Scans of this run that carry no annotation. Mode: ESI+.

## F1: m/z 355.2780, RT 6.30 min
peak_mz	relative abundance
355.2763	1.000
331.2895	0.249
253.0947	0.193
304.7990	0.147
121.0663	0.128
353.2371	0.121
353.3024	0.121
230.1239	0.116
163.0796	0.114
332.3062	0.114
121.1004	0.101
228.0795	0.092
251.1110	0.092
332.2726	0.092
296.1229	0.077
267.2904	0.043

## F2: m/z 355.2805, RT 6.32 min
peak_mz	relative abundance
355.2787	1.000
331.3112	0.373
331.2771	0.242
202.0997	0.171
238.2227	0.156
103.0576	0.153
222.0598	0.141
353.2853	0.141
313.2858	0.125
231.2056	0.113
325.1719	0.113
332.2046	0.095
351.0372	0.073
295.2459	0.043

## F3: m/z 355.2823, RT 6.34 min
peak_mz	relative abundance
331.2961	1.000
145.1074	0.308
332.2952	0.269
314.3010	0.264
163.0709	0.209
313.3026	0.209
332.2605	0.204
238.9963	0.174
285.0568	0.164
353.1833	0.159
230.1402	0.114
105.0370	0.109

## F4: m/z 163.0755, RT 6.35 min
peak_mz	relative abundance
163.0761	1.000
105.0332	0.295

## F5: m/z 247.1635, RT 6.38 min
peak_mz	relative abundance
124.0875	1.000
229.1402	0.159
206.1417	0.084

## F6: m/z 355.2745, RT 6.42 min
peak_mz	relative abundance
331.3063	1.000
181.1482	0.490
331.2395	0.440
353.2859	0.440
332.3105	0.280
353.3134	0.250
219.0234	0.200

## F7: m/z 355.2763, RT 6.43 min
peak_mz	relative abundance
355.2794	1.000
331.2997	0.555
353.2444	0.203
111.0669	0.185
241.1943	0.185
222.0552	0.176
332.2857	0.173
230.1408	0.155
313.2709	0.139
205.0060	0.136
227.1275	0.136
332.3114	0.130
288.9158	0.127
353.0814	0.127
223.0526	0.121
353.2787	0.121
233.0833	0.112
193.2204	0.103
320.1210	0.097
353.0524	0.085

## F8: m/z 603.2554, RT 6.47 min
peak_mz	relative abundance
365.1352	1.000
261.1053	0.529
366.1300	0.268
337.1101	0.217
262.1070	0.108
243.1067	0.098
338.1090	0.084
556.0568	0.084
366.0224	0.078
393.3005	0.076
263.0553	0.070
287.1641	0.066
564.0621	0.066
288.1256	0.064
366.1660	0.062
430.2401	0.062
337.0295	0.058
365.0751	0.058
407.0483	0.058
409.0296	0.058
291.1934	0.056

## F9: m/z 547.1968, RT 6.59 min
peak_mz	relative abundance
337.1005	1.000
338.1086	0.238
233.0785	0.122
365.1344	0.046

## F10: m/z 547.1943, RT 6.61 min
peak_mz	relative abundance
337.1002	1.000
233.0811	0.218
338.1024	0.174
337.0218	0.042

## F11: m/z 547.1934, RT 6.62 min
peak_mz	relative abundance
337.1049	1.000
233.0789	0.149
338.1068	0.146
339.1065	0.042

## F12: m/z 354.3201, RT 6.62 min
peak_mz	relative abundance
354.3151	1.000
332.2939	0.790
173.1349	0.524
99.0659	0.510
331.3060	0.510
226.0613	0.503
100.0602	0.392
233.1445	0.378
230.1468	0.294
233.0790	0.259
352.1040	0.238
338.2659	0.182
111.1147	0.112

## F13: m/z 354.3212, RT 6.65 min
peak_mz	relative abundance
331.3081	1.000
332.3031	0.328
233.0779	0.272
313.3028	0.268
97.0469	0.264
230.1355	0.247
330.0114	0.204
212.9893	0.187
257.2188	0.170
216.8962	0.157
201.1244	0.145
332.2766	0.136
352.1875	0.136
352.1596	0.077

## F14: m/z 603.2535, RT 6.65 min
peak_mz	relative abundance
365.1337	1.000
261.1075	0.816
366.1346	0.205
262.1164	0.199
337.1030	0.161
337.0441	0.157
276.0211	0.132
366.0899	0.125
307.1349	0.113
288.1163	0.100
367.1386	0.100
396.0798	0.090
288.1972	0.080
234.0883	0.075
365.0153	0.075
395.1619	0.069
408.0493	0.069
409.0676	0.065
395.0721	0.063
290.1208	0.057
321.2156	0.056
397.2148	0.048

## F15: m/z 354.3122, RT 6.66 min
peak_mz	relative abundance
331.3018	1.000
332.3083	0.563
222.0269	0.414
314.2968	0.414
163.0757	0.385
240.0758	0.385
79.0219	0.374
303.1848	0.316
313.2832	0.299
141.1132	0.270
333.2941	0.270
230.1465	0.236
279.0785	0.230
230.0229	0.224
314.2613	0.224
331.2614	0.224
349.2253	0.207
158.9646	0.172
352.2971	0.161
165.0845	0.080
333.0645	0.075
332.0071	0.069

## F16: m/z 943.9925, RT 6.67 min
peak_mz	relative abundance
944.0062	1.000
337.1076	0.393
409.1003	0.224
91.0495	0.180
315.0286	0.159
328.2311	0.159
467.0981	0.146
415.2440	0.142
512.9874	0.112
590.9427	0.098
481.9121	0.088
556.0248	0.081
657.2567	0.078
598.8429	0.075
193.0934	0.071
703.4995	0.058
608.9753	0.047
416.2018	0.044
363.2092	0.041

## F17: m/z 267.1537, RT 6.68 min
peak_mz	relative abundance
123.1148	1.000
131.0857	1.000
249.1951	0.966
185.9999	0.796
155.0477	0.780

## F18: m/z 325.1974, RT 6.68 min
peak_mz	relative abundance
325.1932	1.000
173.9829	0.101
269.1300	0.099
303.2941	0.096
131.0736	0.084
153.1204	0.084
308.1886	0.083
172.1352	0.081
97.1000	0.059
319.0318	0.049
322.8539	0.035

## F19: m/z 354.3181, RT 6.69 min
peak_mz	relative abundance
354.3224	1.000
331.3040	0.685
230.1384	0.247
149.0872	0.185
332.3096	0.179
304.2745	0.149
330.3804	0.140
217.0787	0.116
143.0813	0.113
352.1754	0.107
303.7151	0.104
352.2043	0.095
217.0390	0.080
233.0824	0.080
294.2178	0.068
313.2852	0.042
331.9363	0.042

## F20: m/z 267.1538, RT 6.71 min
peak_mz	relative abundance
267.1570	1.000
249.1367	0.124
129.0662	0.100
251.2392	0.045

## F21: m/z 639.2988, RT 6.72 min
peak_mz	relative abundance
325.1995	1.000
337.1046	0.572
338.1087	0.301
326.2003	0.169
325.1570	0.128
197.0116	0.062
429.0181	0.061
269.0912	0.055
514.9574	0.050
182.9949	0.049
451.1514	0.049
261.1089	0.045

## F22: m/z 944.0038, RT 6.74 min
peak_mz	relative abundance
294.7994	1.000
169.0959	0.813
359.1239	0.779
629.2341	0.779
303.1648	0.695
627.1778	0.627
821.7041	0.627
445.2113	0.593
331.1844	0.491
323.1873	0.474
929.6192	0.457
366.1328	0.423
416.9873	0.373
230.0978	0.356

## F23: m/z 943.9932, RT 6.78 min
peak_mz	relative abundance
944.0006	1.000
276.0078	0.229
400.9038	0.171
795.1902	0.164
485.8987	0.136
362.9427	0.123
708.0978	0.123
337.0862	0.119
627.0406	0.116
260.8625	0.106
600.8548	0.106
670.9774	0.099
632.8383	0.089
338.0953	0.061
904.0334	0.055
336.7795	0.051
330.9699	0.041

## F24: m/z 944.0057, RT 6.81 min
peak_mz	relative abundance
944.0013	1.000
337.1086	0.148
271.0700	0.121
337.0634	0.113
205.0742	0.104
924.9764	0.090
482.8831	0.088
273.9757	0.083
338.1145	0.079
324.8915	0.077
357.2851	0.075
365.1489	0.073
611.0570	0.071
281.1730	0.069
467.3081	0.065
223.0989	0.061
632.0727	0.058
325.2485	0.054
507.0428	0.046
291.1773	0.040
630.9532	0.038

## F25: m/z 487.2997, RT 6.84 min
peak_mz	relative abundance
431.2303	1.000
375.1670	0.623
487.3065	0.561
319.1119	0.290
233.0761	0.241
263.0332	0.208
431.0954	0.161
320.1176	0.134
376.1739	0.131
337.2110	0.127
483.0857	0.119
249.1451	0.102
485.3694	0.102
385.1378	0.099
431.1830	0.097
432.2333	0.097
262.9755	0.092
336.9102	0.087
425.2576	0.084
420.3173	0.079
376.1376	0.072
432.1999	0.065

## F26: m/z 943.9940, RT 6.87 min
peak_mz	relative abundance
943.9880	1.000
337.0927	0.193
311.9340	0.162
647.2698	0.121
253.1441	0.112
551.1818	0.110
433.1503	0.103
711.4225	0.090
337.1344	0.088
338.1184	0.079
365.1341	0.079
922.2162	0.079
595.3744	0.070
857.0272	0.065
845.3267	0.063
626.3160	0.061
366.1619	0.058
463.5120	0.036

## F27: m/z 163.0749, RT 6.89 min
peak_mz	relative abundance
163.0757	1.000
105.0331	0.192

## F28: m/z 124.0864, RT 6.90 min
peak_mz	relative abundance
124.0907	1.000
124.0692	0.114

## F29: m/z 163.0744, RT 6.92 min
peak_mz	relative abundance
163.0748	1.000
105.0361	0.475

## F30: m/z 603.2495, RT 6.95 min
peak_mz	relative abundance
365.1301	1.000
366.1328	0.515
261.1052	0.501
337.0982	0.292
226.7616	0.201
366.0831	0.174
337.0618	0.154
338.1148	0.154
262.1120	0.138
395.0402	0.110
366.0478	0.105
416.0213	0.105
338.0907	0.099
268.1670	0.093
263.0805	0.091
273.1566	0.091
359.2205	0.087
396.0568	0.085
395.0681	0.077
367.1321	0.069

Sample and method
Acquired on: maXis
Study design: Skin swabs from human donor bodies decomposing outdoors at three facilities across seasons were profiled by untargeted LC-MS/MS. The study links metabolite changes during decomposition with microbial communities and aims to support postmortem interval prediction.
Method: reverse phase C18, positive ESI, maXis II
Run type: blank
Title: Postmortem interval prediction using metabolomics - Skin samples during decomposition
